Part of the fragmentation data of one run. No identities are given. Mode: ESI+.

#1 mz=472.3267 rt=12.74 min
73.028 1
88.114 10
102.127 9
121.064 3
132.139 1
133.093 1
165.090 3
209.115 1
233.189 2
315.181 19
411.969 1
411.987 3
412.066 2
413.266 43
414.268 55
427.294 3
427.310 3
472.328 100

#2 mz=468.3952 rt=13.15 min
88.114 4
89.061 6
102.128 2
133.088 6
177.113 4
195.118 1
239.148 2
283.174 45
408.181 2
451.362 13
451.396 1
468.389 100

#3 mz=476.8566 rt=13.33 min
59.063 17
88.117 15
263.019 18
416.901 100

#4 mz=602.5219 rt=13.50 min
88.114 100
102.129 3
212.119 23
384.330 2
385.313 5
413.262 2
414.274 2
416.251 5
417.262 5
525.215 8
537.256 6
542.921 2
555.285 5
585.445 3

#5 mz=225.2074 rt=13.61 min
60.084 7
84.084 2
88.114 20
98.977 1
102.128 100
105.040 1
105.954 2
124.041 2
141.069 3
141.965 1
142.136 2
164.973 3
165.002 19
165.062 2
165.078 1
165.095 1
165.117 1
165.961 1
168.103 1
183.114 7
183.974 1
197.092 2
207.137 2
207.149 2
225.207 30

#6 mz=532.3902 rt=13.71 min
55.021 3
88.112 2
89.008 2
115.022 4
121.065 1
133.084 2
143.016 27
161.026 3
165.089 1
233.189 2
277.217 3
321.241 1
329.215 37
347.227 2
403.233 7
515.356 14
515.414 100
532.386 66

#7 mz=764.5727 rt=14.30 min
88.113 1
102.129 11
413.269 1
579.535 19
764.573 100

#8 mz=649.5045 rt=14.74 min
88.113 17
258.240 1
259.090 1
562.402 100
649.509 22

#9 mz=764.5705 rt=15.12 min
88.114 1
102.129 12
413.266 1
579.533 17
764.571 100

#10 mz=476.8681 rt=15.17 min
59.063 20
88.112 31
296.911 34
416.936 13
416.995 100

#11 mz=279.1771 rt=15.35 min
54.989 3
88.113 6
98.976 100
121.029 2
149.023 36
158.013 2
158.996 34
159.033 64
173.051 1
177.044 1
201.046 17
205.085 3
219.018 2
219.054 20
219.090 15

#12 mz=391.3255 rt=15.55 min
57.073 2
71.088 3
113.133 2
121.029 2
149.024 100
167.034 12
261.149 2
279.160 7

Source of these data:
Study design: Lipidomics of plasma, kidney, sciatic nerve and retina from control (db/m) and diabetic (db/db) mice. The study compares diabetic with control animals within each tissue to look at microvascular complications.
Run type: standard
Material: lipid standards
Project: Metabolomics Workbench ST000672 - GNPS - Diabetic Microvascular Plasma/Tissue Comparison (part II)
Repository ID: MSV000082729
